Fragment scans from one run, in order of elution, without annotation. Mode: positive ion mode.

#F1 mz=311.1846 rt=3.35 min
85.042 (276) 99.044 (465) 101.060 (241) 127.112 (293) 133.104 (517) 135.043 (284) 135.080 (319) 139.113 (241) 143.106 (396) 147.118 (267) 151.111 (250) 171.117 (267) 192.092 (301) 196.176 (241) 197.117 (310) 199.099 (293) 209.129 (267) 211.170 (353) 223.117 (241) 225.108 (293) 229.109 (336) 235.101 (293) 236.143 (250) 249.116 (276) 251.225 (250) 268.148 (241) 268.171 (250) 275.199 (284) 276.118 (250) 282.153 (336) 291.033 (241) 293.178 (474) 293.210 (293) 295.152 (241) 300.161 (327) 311.184 (999)

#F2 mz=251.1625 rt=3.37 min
95.090 (110) 101.058 (140) 109.070 (134) 125.093 (140) 133.106 (140) 138.130 (97) 150.141 (195) 163.032 (140) 163.118 (165) 165.093 (128) 167.005 (134) 175.062 (152) 191.143 (189) 195.040 (177) 197.134 (207) 211.093 (183) 212.101 (183) 217.143 (79) 221.081 (128) 223.060 (134) 233.081 (146) 233.129 (134) 233.152 (146) 235.000 (140) 251.162 (999)

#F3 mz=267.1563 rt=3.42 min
91.060 (178) 101.061 (200) 105.066 (155) 115.084 (163) 125.059 (141) 136.059 (170) 165.093 (148) 169.046 (185) 171.116 (215) 177.097 (141) 177.126 (207) 179.066 (96) 180.061 (141) 180.140 (318) 191.069 (229) 197.982 (163) 204.138 (185) 205.041 (237) 205.120 (229) 207.099 (266) 207.139 (170) 208.097 (118) 209.118 (141) 211.084 (252) 221.161 (178) 227.075 (222) 231.133 (185) 233.112 (259) 233.150 (170) 249.110 (274) 249.136 (126) 254.194 (170) 267.155 (999)

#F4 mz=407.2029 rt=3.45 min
95.084 (210) 101.060 (191) 109.103 (191) 110.079 (191) 127.067 (210) 181.073 (191) 187.103 (210) 191.069 (177) 211.101 (171) 217.083 (171) 222.073 (237) 239.090 (191) 240.033 (171) 241.089 (171) 245.098 (184) 248.172 (177) 259.091 (177) 272.101 (197) 288.206 (191) 308.176 (191) 319.195 (171) 321.119 (171) 327.135 (191) 327.203 (184) 343.209 (177) 355.229 (191) 368.231 (184) 385.124 (256) 389.190 (467) 390.219 (237) 390.296 (171) 391.195 (217) 391.249 (171) 392.222 (230) 405.189 (250) 407.204 (999)

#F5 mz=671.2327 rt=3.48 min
109.103 (128) 140.050 (182) 143.155 (128) 167.069 (155) 181.049 (999) 183.110 (205) 197.122 (132) 207.096 (169) 209.095 (137) 237.129 (132) 255.160 (178) 267.105 (132) 267.128 (132) 295.155 (128) 297.139 (210) 311.122 (132) 312.133 (128) 323.060 (132) 323.140 (301) 337.172 (132) 344.097 (132) 345.222 (237) 349.085 (128) 355.202 (137) 380.192 (146) 381.156 (137) 408.085 (128) 411.196 (137) 413.258 (146) 433.172 (132) 435.663 (132) 469.050 (141) 497.699 (137) 511.290 (137) 525.329 (137) 526.740 (141)

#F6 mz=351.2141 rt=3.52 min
121.100 (109) 149.067 (90) 153.020 (155) 165.126 (113) 172.119 (87) 184.071 (90) 188.143 (87) 191.072 (102) 191.146 (90) 203.138 (124) 211.134 (90) 216.064 (87) 223.126 (121) 225.085 (106) 228.116 (143) 234.159 (87) 236.122 (143) 249.124 (90) 263.179 (90) 287.055 (87) 288.200 (87) 291.163 (87) 291.197 (124) 303.101 (98) 307.112 (106) 307.170 (136) 307.190 (94) 314.132 (128) 317.089 (121) 317.196 (106) 333.206 (211) 334.167 (102) 335.032 (117) 349.105 (117) 349.202 (279) 351.215 (999)

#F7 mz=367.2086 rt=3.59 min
101.057 (224) 103.055 (160) 137.058 (179) 149.091 (173) 155.098 (173) 165.091 (160) 165.123 (173) 167.126 (173) 181.121 (211) 183.121 (192) 183.145 (160) 185.123 (263) 191.069 (186) 193.127 (192) 198.097 (237) 205.126 (256) 213.117 (186) 217.131 (173) 223.125 (173) 237.083 (160) 237.129 (218) 242.182 (218) 266.185 (179) 268.154 (160) 279.100 (192) 286.188 (186) 287.115 (199) 304.166 (186) 317.117 (218) 331.184 (166) 347.198 (230) 348.192 (205) 349.137 (179) 349.197 (743) 365.194 (327) 367.211 (999)

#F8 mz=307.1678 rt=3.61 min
107.049 (999) 115.063 (232) 119.088 (285) 121.101 (268) 131.050 (526) 133.067 (268) 133.102 (250) 138.125 (250) 147.078 (277) 147.117 (446) 153.064 (285) 159.076 (223) 162.087 (223) 163.116 (250) 171.085 (268) 174.102 (268) 183.106 (241) 187.074 (285) 187.116 (285) 189.140 (303) 195.173 (250) 198.097 (205) 199.101 (205) 204.169 (232) 219.125 (303) 245.120 (348) 261.147 (312) 263.288 (223) 271.154 (205) 272.825 (250) 273.183 (473) 276.170 (232) 279.150 (330) 288.142 (232) 291.198 (277) 307.168 (500)

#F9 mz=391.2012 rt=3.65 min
97.101 (571) 109.070 (296) 114.093 (384) 125.096 (406) 156.079 (373) 166.056 (296) 167.069 (395) 181.084 (318) 183.115 (318) 203.091 (758) 211.105 (307) 217.151 (329) 218.144 (340) 227.125 (648) 231.133 (296) 241.090 (296) 245.140 (999) 247.104 (362) 251.119 (351) 264.152 (296) 265.111 (384) 265.153 (373) 272.069 (362) 293.215 (384) 300.106 (329) 309.188 (362) 309.216 (329) 313.143 (351) 327.078 (329) 354.254 (373) 359.206 (329) 371.160 (351) 371.207 (329) 373.190 (912) 373.231 (329) 389.255 (615)

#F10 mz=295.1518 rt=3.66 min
99.039 (173) 107.087 (237) 111.042 (166) 111.099 (147) 120.081 (160) 133.065 (230) 135.122 (199) 141.092 (160) 149.127 (211) 155.108 (147) 157.094 (230) 169.114 (218) 173.152 (186) 179.114 (218) 182.117 (160) 183.098 (205) 192.172 (173) 195.095 (147) 201.172 (166) 203.116 (192) 206.117 (160) 209.118 (192) 212.058 (154) 217.163 (160) 219.122 (186) 225.084 (173) 241.099 (205) 243.175 (166) 250.115 (205) 251.224 (243) 261.150 (166) 277.144 (173) 277.182 (173) 286.128 (160) 293.205 (192) 295.155 (999)

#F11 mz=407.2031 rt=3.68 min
143.108 (91) 149.127 (80) 153.096 (99) 155.071 (113) 156.107 (74) 173.070 (99) 179.070 (74) 183.083 (77) 194.031 (96) 199.104 (83) 217.139 (107) 223.134 (77) 228.130 (74) 232.133 (99) 233.117 (107) 240.095 (77) 245.163 (74) 251.126 (267) 252.130 (195) 265.136 (151) 293.135 (118) 293.177 (85) 304.200 (83) 325.171 (85) 327.146 (77) 331.120 (129) 341.149 (105) 353.239 (91) 363.185 (77) 371.212 (85) 371.237 (99) 373.147 (94) 373.190 (99) 405.184 (85) 405.235 (146) 407.203 (999)

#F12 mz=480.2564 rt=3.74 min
125.097 (539) 131.085 (460) 133.095 (523) 135.045 (523) 137.078 (523) 157.123 (555) 165.057 (555) 165.090 (539) 175.096 (618) 189.070 (523) 191.067 (682) 194.106 (523) 226.101 (555) 227.132 (475) 231.107 (460) 237.053 (475) 245.137 (491) 249.114 (999) 257.136 (475) 259.120 (602) 265.144 (618) 274.060 (523) 277.137 (460) 280.126 (475) 290.147 (491) 297.180 (507) 309.161 (475) 312.182 (555) 321.097 (523) 327.074 (475) 367.879 (571) 379.179 (491) 385.660 (539) 434.275 (634) 445.313 (602) 463.260 (460)

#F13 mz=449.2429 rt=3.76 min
109.062 (259) 109.097 (173) 111.046 (173) 115.076 (164) 123.078 (200) 127.081 (254) 139.048 (159) 151.078 (173) 160.055 (154) 171.101 (300) 184.076 (186) 189.113 (377) 203.129 (164) 227.130 (177) 228.128 (209) 235.092 (223) 237.109 (377) 239.099 (164) 245.138 (999) 246.146 (236) 261.135 (213) 272.062 (177) 275.148 (168) 277.214 (159) 285.105 (173) 335.144 (186) 387.144 (191) 411.209 (186) 413.215 (259) 414.213 (204) 429.215 (195) 431.228 (527) 432.238 (241) 433.242 (236) 447.199 (295) 447.239 (218)

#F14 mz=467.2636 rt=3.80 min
107.087 (195) 109.029 (201) 127.117 (189) 147.080 (220) 149.060 (220) 161.103 (189) 163.111 (214) 179.072 (207) 209.113 (182) 212.142 (182) 217.110 (189) 225.073 (239) 240.120 (226) 245.139 (251) 249.159 (207) 255.081 (214) 257.220 (207) 267.104 (289) 267.123 (201) 279.167 (201) 288.157 (220) 307.196 (189) 323.128 (201) 351.186 (327) 364.192 (195) 395.207 (214) 401.192 (182) 410.233 (289) 419.142 (245) 429.216 (207) 433.256 (201) 447.254 (308) 449.262 (540) 451.242 (201) 465.244 (591) 467.267 (999)

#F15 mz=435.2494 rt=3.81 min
91.056 (492) 92.051 (492) 123.048 (492) 123.083 (769) 125.044 (507) 139.053 (538) 148.057 (538) 173.000 (476) 177.101 (476) 183.097 (446) 188.075 (461) 197.137 (584) 209.129 (523) 213.111 (507) 214.116 (523) 215.108 (476) 217.131 (461) 218.159 (523) 231.121 (692) 243.121 (476) 244.117 (553) 249.140 (599) 265.092 (461) 265.189 (523) 310.243 (476) 333.139 (599) 375.222 (538) 377.230 (584) 381.250 (845) 389.200 (461) 397.169 (461) 399.209 (999) 417.208 (569) 418.224 (492) 433.218 (938) 433.230 (661)

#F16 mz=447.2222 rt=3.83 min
123.043 (424) 167.072 (848) 176.097 (424) 177.137 (465) 179.096 (452) 193.139 (547) 197.109 (465) 203.149 (438) 206.120 (479) 219.134 (452) 223.864 (465) 227.127 (698) 243.119 (616) 245.113 (452) 245.141 (999) 245.179 (452) 246.103 (438) 250.039 (561) 259.120 (465) 281.130 (452) 293.106 (438) 294.143 (479) 325.244 (438) 328.181 (493) 356.131 (452) 375.246 (794) 386.149 (452) 393.265 (575) 405.162 (561) 411.202 (848) 411.232 (588) 411.275 (780) 429.218 (547) 430.243 (534) 431.234 (835) 445.199 (479)

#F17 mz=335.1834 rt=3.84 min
85.056 (110) 111.082 (73) 131.088 (65) 137.057 (58) 141.061 (76) 143.026 (65) 153.091 (71) 159.107 (71) 161.130 (107) 168.028 (68) 169.124 (107) 176.084 (71) 177.020 (65) 180.064 (68) 180.086 (89) 182.069 (99) 184.071 (68) 187.107 (73) 196.162 (73) 202.103 (60) 240.111 (76) 244.142 (76) 253.072 (76) 253.193 (81) 267.011 (65) 277.124 (68) 294.167 (81) 299.216 (58) 304.177 (120) 312.094 (68) 316.124 (81) 318.143 (78) 318.182 (68) 319.220 (63) 326.664 (84) 335.181 (999)

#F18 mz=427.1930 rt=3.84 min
95.052 (124) 111.080 (83) 115.072 (71) 125.068 (74) 125.088 (93) 135.085 (90) 143.107 (71) 168.105 (71) 183.094 (83) 187.096 (90) 209.080 (112) 219.066 (71) 223.088 (102) 225.110 (162) 226.117 (71) 229.154 (100) 241.107 (76) 245.129 (74) 268.124 (83) 275.129 (74) 281.114 (74) 283.091 (93) 287.182 (74) 293.184 (81) 297.126 (74) 328.188 (95) 365.230 (83) 390.203 (81) 395.219 (76) 402.241 (107) 407.248 (74) 410.261 (81) 424.287 (86) 425.214 (162) 425.264 (100) 427.195 (999)

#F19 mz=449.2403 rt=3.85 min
121.107 (293) 122.069 (230) 153.093 (300) 161.075 (251) 171.102 (265) 191.143 (265) 192.111 (245) 213.112 (321) 219.143 (224) 220.077 (293) 223.135 (286) 232.079 (210) 236.039 (280) 245.134 (999) 245.161 (321) 246.150 (272) 247.132 (217) 251.162 (217) 261.131 (370) 265.101 (210) 275.154 (245) 293.222 (210) 335.183 (224) 336.181 (210) 387.192 (224) 403.188 (230) 411.276 (217) 429.254 (363) 431.231 (573) 432.208 (251) 432.259 (265) 433.223 (272) 433.257 (335) 439.116 (210) 441.234 (265) 447.238 (280)

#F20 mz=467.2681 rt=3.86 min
85.068 (255) 106.057 (208) 111.044 (215) 147.114 (282) 149.094 (235) 163.111 (355) 171.108 (241) 181.124 (228) 203.079 (215) 213.109 (221) 225.144 (208) 227.128 (302) 230.120 (355) 231.057 (215) 245.114 (208) 247.154 (228) 250.140 (208) 261.118 (255) 263.166 (208) 265.136 (221) 267.168 (221) 282.133 (215) 289.141 (235) 307.119 (235) 322.170 (208) 323.143 (221) 335.184 (215) 345.190 (288) 351.184 (215) 353.183 (215) 386.220 (235) 409.207 (228) 433.252 (261) 465.177 (322) 465.254 (912) 467.269 (999)

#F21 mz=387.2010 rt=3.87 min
97.066 (353) 98.071 (303) 99.054 (373) 113.090 (353) 119.088 (363) 123.082 (323) 125.086 (323) 139.075 (323) 147.061 (313) 161.070 (333) 167.070 (818) 169.117 (363) 174.092 (444) 175.073 (333) 191.144 (313) 193.115 (343) 199.133 (313) 211.134 (323) 227.749 (363) 235.001 (363) 235.074 (343) 237.091 (333) 245.105 (363) 262.092 (333) 278.098 (333) 281.088 (343) 292.115 (323) 325.115 (414) 351.178 (504) 352.226 (363) 357.130 (414) 358.140 (444) 367.213 (363) 370.196 (343) 372.225 (313) 387.206 (999)

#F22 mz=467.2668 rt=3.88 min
93.072 (244) 99.052 (251) 119.091 (208) 123.085 (208) 125.097 (237) 127.112 (230) 151.075 (216) 159.052 (244) 168.114 (208) 172.127 (273) 207.145 (259) 211.131 (273) 223.049 (244) 225.252 (244) 235.130 (237) 249.106 (244) 250.087 (216) 251.129 (288) 251.160 (230) 252.129 (223) 267.155 (388) 273.072 (223) 289.182 (216) 291.153 (244) 293.137 (259) 359.186 (223) 369.192 (237) 373.102 (295) 392.212 (230) 405.215 (259) 417.229 (302) 422.182 (259) 447.190 (237) 447.256 (237) 465.249 (899) 467.272 (999)

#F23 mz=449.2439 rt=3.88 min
89.057 (405) 95.048 (432) 113.068 (419) 121.103 (486) 133.070 (405) 137.100 (783) 141.097 (527) 147.080 (405) 162.088 (392) 184.066 (486) 189.115 (405) 193.090 (405) 197.118 (405) 208.178 (432) 213.108 (473) 215.123 (446) 223.094 (473) 225.124 (405) 227.133 (554) 242.161 (419) 253.072 (486) 261.138 (513) 265.137 (702) 309.175 (500) 311.156 (419) 311.217 (446) 341.666 (500) 357.200 (405) 398.166 (432) 413.231 (675) 429.167 (999) 429.214 (459) 431.233 (581) 433.218 (392) 433.257 (513) 447.211 (756)

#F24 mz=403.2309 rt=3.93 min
97.064 (588) 102.045 (568) 123.079 (979) 139.116 (646) 154.117 (803) 175.100 (862) 183.101 (588) 187.079 (666) 189.100 (568) 189.122 (666) 197.120 (685) 211.136 (685) 213.114 (783) 225.066 (588) 227.123 (588) 243.119 (725) 250.140 (725) 251.042 (588) 283.191 (568) 291.128 (705) 291.193 (568) 294.081 (744) 295.227 (627) 297.120 (627) 299.099 (607) 305.146 (725) 309.149 (666) 323.124 (666) 330.190 (646) 339.122 (920) 356.206 (666) 367.210 (725) 384.237 (588) 385.220 (999) 394.158 (920) 401.255 (705)

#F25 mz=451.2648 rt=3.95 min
97.011 (120) 105.070 (136) 107.087 (152) 110.079 (116) 137.060 (108) 139.060 (116) 165.075 (116) 167.069 (148) 169.098 (120) 173.131 (136) 180.078 (160) 182.090 (152) 186.035 (124) 187.134 (124) 191.102 (193) 223.027 (128) 231.115 (116) 262.055 (169) 265.139 (132) 283.127 (148) 305.143 (132) 311.224 (233) 331.113 (116) 331.157 (132) 335.186 (112) 336.180 (128) 349.201 (128) 351.172 (136) 359.162 (180) 389.227 (124) 413.264 (140) 417.231 (177) 431.239 (140) 433.297 (140) 449.255 (261) 451.267 (999)

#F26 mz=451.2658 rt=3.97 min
108.091 (117) 126.081 (155) 139.056 (128) 150.014 (140) 161.104 (136) 165.092 (117) 166.162 (113) 175.071 (128) 185.118 (120) 187.150 (128) 210.047 (113) 219.066 (124) 240.092 (117) 249.102 (132) 251.135 (128) 253.153 (128) 257.147 (124) 263.163 (120) 279.158 (167) 291.159 (260) 305.143 (140) 306.139 (148) 321.166 (132) 335.183 (257) 337.188 (124) 349.212 (120) 369.199 (136) 431.214 (117) 432.262 (124) 433.222 (214) 434.255 (117) 435.242 (194) 449.217 (257) 449.255 (501) 449.750 (148) 451.268 (999)

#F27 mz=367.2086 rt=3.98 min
95.087 (403) 99.044 (229) 108.093 (193) 113.098 (144) 123.043 (162) 123.118 (187) 137.015 (223) 139.074 (229) 142.047 (156) 156.114 (187) 167.110 (180) 176.099 (180) 179.141 (187) 194.134 (241) 195.104 (156) 209.107 (205) 213.120 (187) 249.146 (253) 251.135 (259) 252.040 (156) 253.126 (199) 260.083 (175) 269.137 (150) 273.187 (175) 275.209 (156) 277.206 (187) 305.216 (150) 312.200 (199) 322.045 (169) 330.067 (150) 333.226 (150) 351.236 (193) 352.226 (175) 365.185 (205) 365.245 (162) 367.211 (999)

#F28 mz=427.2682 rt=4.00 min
81.044 (179) 97.064 (247) 99.044 (147) 123.079 (124) 125.103 (128) 129.053 (151) 132.063 (147) 141.087 (170) 149.094 (266) 150.097 (133) 151.075 (215) 161.120 (124) 163.090 (128) 177.132 (137) 185.112 (124) 209.047 (170) 217.119 (165) 236.177 (142) 238.094 (128) 241.102 (151) 259.172 (160) 284.110 (137) 294.143 (137) 313.172 (179) 328.127 (165) 335.184 (128) 377.233 (128) 380.302 (170) 381.690 (188) 393.263 (137) 407.289 (128) 409.721 (170) 417.212 (179) 425.239 (133) 425.291 (266) 427.269 (999)

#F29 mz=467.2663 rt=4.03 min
111.080 (170) 121.041 (471) 121.070 (170) 128.082 (193) 133.099 (182) 139.053 (341) 165.087 (182) 177.120 (165) 184.071 (170) 197.008 (182) 201.130 (165) 221.110 (176) 227.126 (182) 239.136 (187) 243.157 (193) 251.107 (272) 252.149 (204) 265.145 (182) 267.040 (239) 287.078 (182) 290.069 (193) 293.211 (284) 295.154 (170) 297.074 (244) 299.168 (187) 325.157 (233) 333.167 (170) 349.242 (176) 431.265 (318) 432.247 (216) 447.252 (329) 447.275 (239) 449.262 (698) 451.270 (256) 465.178 (233) 465.247 (999)

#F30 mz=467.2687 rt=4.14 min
95.049 (231) 101.062 (122) 115.078 (148) 127.079 (148) 141.092 (153) 153.079 (126) 155.108 (135) 159.079 (153) 165.093 (135) 179.066 (170) 193.078 (122) 213.092 (135) 239.129 (148) 246.141 (157) 247.168 (131) 252.126 (126) 261.147 (126) 263.130 (170) 279.154 (140) 287.183 (144) 307.157 (126) 308.176 (148) 349.201 (222) 365.194 (144) 367.125 (126) 387.240 (240) 431.285 (166) 433.219 (179) 449.164 (148) 450.268 (144) 450.312 (131) 452.213 (140) 465.189 (227) 465.248 (707) 465.279 (319) 467.274 (999)

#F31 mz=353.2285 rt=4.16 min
99.071 (75) 125.099 (65) 129.071 (75) 147.118 (94) 163.072 (94) 179.119 (59) 181.088 (83) 199.076 (70) 203.021 (78) 203.063 (59) 203.120 (135) 207.104 (113) 223.134 (57) 229.166 (89) 233.156 (57) 235.137 (102) 240.076 (75) 251.209 (78) 264.197 (65) 277.177 (59) 300.050 (81) 301.169 (57) 306.124 (116) 307.115 (94) 309.205 (78) 325.118 (102) 333.196 (59) 333.254 (70) 334.209 (65) 337.243 (81) 339.225 (83) 342.070 (73) 346.207 (62) 351.168 (70) 351.217 (175) 353.229 (999)

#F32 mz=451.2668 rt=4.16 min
109.102 (158) 127.076 (137) 165.092 (207) 181.102 (120) 182.134 (124) 187.117 (158) 193.156 (116) 194.120 (129) 195.126 (129) 224.129 (133) 225.087 (137) 239.105 (133) 243.147 (133) 251.122 (166) 253.113 (145) 260.137 (120) 272.125 (124) 281.190 (124) 288.176 (149) 297.156 (133) 311.174 (133) 335.180 (315) 336.162 (153) 351.194 (129) 364.218 (124) 389.290 (137) 393.233 (137) 401.187 (149) 405.246 (124) 431.264 (137) 433.214 (153) 433.276 (145) 435.305 (133) 449.163 (195) 449.251 (381) 451.266 (999)

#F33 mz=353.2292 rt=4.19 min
83.050 (153) 97.068 (235) 126.061 (134) 149.076 (178) 153.051 (121) 153.086 (153) 176.126 (140) 184.136 (127) 187.104 (134) 189.092 (185) 189.130 (146) 191.105 (121) 193.092 (121) 199.104 (191) 201.105 (261) 201.144 (159) 207.116 (146) 209.114 (159) 212.066 (121) 219.137 (146) 231.090 (146) 239.136 (127) 248.141 (235) 264.084 (146) 269.176 (134) 289.208 (146) 307.118 (146) 307.195 (127) 307.265 (191) 321.244 (134) 324.135 (204) 335.217 (204) 339.115 (159) 351.212 (197) 351.318 (172) 353.229 (999)

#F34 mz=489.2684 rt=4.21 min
97.105 (281) 125.097 (818) 135.122 (272) 148.086 (291) 153.128 (545) 174.136 (300) 177.055 (272) 181.117 (490) 184.130 (327) 189.113 (500) 191.110 (318) 205.143 (300) 207.068 (291) 209.122 (291) 213.106 (309) 217.160 (291) 227.131 (799) 235.104 (354) 241.124 (354) 243.160 (291) 245.137 (436) 256.116 (327) 301.164 (490) 310.148 (300) 315.193 (300) 341.157 (318) 357.223 (336) 358.197 (291) 371.142 (318) 383.197 (291) 435.227 (372) 436.239 (336) 453.248 (690) 469.240 (354) 471.262 (999) 472.270 (509)

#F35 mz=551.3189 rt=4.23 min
99.046 (269) 114.059 (324) 123.042 (220) 125.095 (220) 133.033 (220) 155.108 (220) 179.072 (420) 186.056 (241) 196.145 (276) 209.084 (338) 210.087 (234) 231.123 (282) 235.088 (234) 265.133 (317) 268.161 (227) 282.059 (214) 282.176 (214) 288.191 (262) 335.170 (234) 335.192 (234) 347.249 (234) 349.193 (269) 355.112 (214) 371.095 (220) 394.244 (214) 410.200 (262) 418.290 (241) 435.226 (344) 437.102 (220) 450.341 (234) 451.267 (255) 533.241 (282) 533.293 (365) 548.291 (220) 549.300 (482) 551.318 (999)

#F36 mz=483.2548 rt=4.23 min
123.054 (186) 127.085 (186) 137.069 (205) 139.116 (192) 144.105 (186) 150.063 (263) 159.076 (205) 167.072 (199) 172.118 (173) 173.039 (186) 173.097 (391) 181.121 (173) 189.114 (186) 215.035 (199) 221.113 (205) 225.113 (199) 237.092 (179) 239.158 (205) 241.102 (192) 261.124 (173) 263.114 (199) 267.125 (192) 272.138 (230) 289.181 (218) 305.215 (179) 311.166 (230) 341.197 (199) 349.200 (179) 359.268 (275) 369.218 (218) 419.215 (199) 429.161 (250) 429.194 (224) 469.210 (205) 481.245 (416) 483.256 (999)

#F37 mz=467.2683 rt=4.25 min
98.061 (129) 99.038 (114) 121.039 (145) 121.100 (125) 122.029 (137) 137.059 (121) 163.085 (110) 165.096 (145) 171.096 (114) 178.159 (137) 183.091 (114) 193.122 (145) 199.090 (118) 203.146 (129) 211.135 (121) 213.097 (145) 221.085 (125) 235.128 (118) 243.116 (149) 251.126 (408) 293.215 (125) 309.202 (118) 309.258 (121) 315.201 (121) 331.218 (114) 387.222 (129) 399.732 (125) 412.293 (118) 433.210 (157) 447.263 (188) 449.268 (317) 452.245 (153) 464.294 (172) 465.205 (239) 465.258 (294) 467.274 (999)

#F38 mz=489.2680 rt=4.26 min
107.054 (321) 107.074 (275) 121.061 (284) 125.099 (266) 143.119 (275) 153.088 (312) 163.108 (798) 167.115 (275) 177.107 (302) 179.066 (293) 207.139 (275) 217.122 (275) 219.119 (321) 227.131 (422) 228.126 (293) 243.122 (302) 245.143 (605) 249.077 (293) 262.039 (376) 265.144 (999) 283.152 (596) 287.122 (293) 289.123 (275) 291.134 (302) 303.191 (275) 333.196 (321) 347.153 (339) 368.254 (339) 398.257 (293) 435.241 (330) 453.245 (935) 457.243 (275) 469.241 (431) 471.257 (550) 472.254 (339) 473.248 (449)

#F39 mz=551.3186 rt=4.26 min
104.108 (484) 110.035 (235) 121.094 (257) 123.081 (235) 125.059 (272) 184.071 (802) 199.099 (257) 201.164 (250) 219.107 (227) 227.129 (220) 230.162 (227) 247.173 (242) 255.094 (280) 261.054 (227) 279.154 (416) 281.150 (272) 301.173 (227) 303.156 (272) 315.159 (356) 321.176 (227) 333.176 (227) 336.183 (288) 369.245 (242) 397.164 (242) 417.163 (220) 428.122 (220) 449.256 (227) 450.295 (227) 451.293 (235) 453.181 (220) 473.122 (227) 515.275 (250) 519.276 (348) 533.303 (325) 549.302 (893) 551.316 (999)

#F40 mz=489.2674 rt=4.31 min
81.073 (235) 96.048 (243) 99.043 (243) 115.074 (228) 119.088 (450) 156.122 (243) 165.100 (307) 165.127 (257) 167.090 (228) 171.101 (214) 175.146 (271) 183.134 (271) 227.126 (521) 233.141 (221) 236.180 (235) 245.138 (999) 246.139 (628) 247.135 (257) 247.157 (243) 261.046 (228) 271.139 (400) 281.124 (228) 295.158 (264) 301.163 (435) 317.182 (235) 325.103 (221) 335.184 (235) 338.199 (235) 363.213 (264) 375.202 (257) 416.268 (243) 453.282 (293) 471.253 (321) 473.280 (228) 481.781 (257) 489.269 (385)

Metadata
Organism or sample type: Homo sapiens
Instrument: maXis
Time: Week 10
Method: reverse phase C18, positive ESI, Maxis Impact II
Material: skin swab, upper back
Clinical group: healthy
Data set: Lululemon clothes study
Keywords: clothes, beauty
Accession: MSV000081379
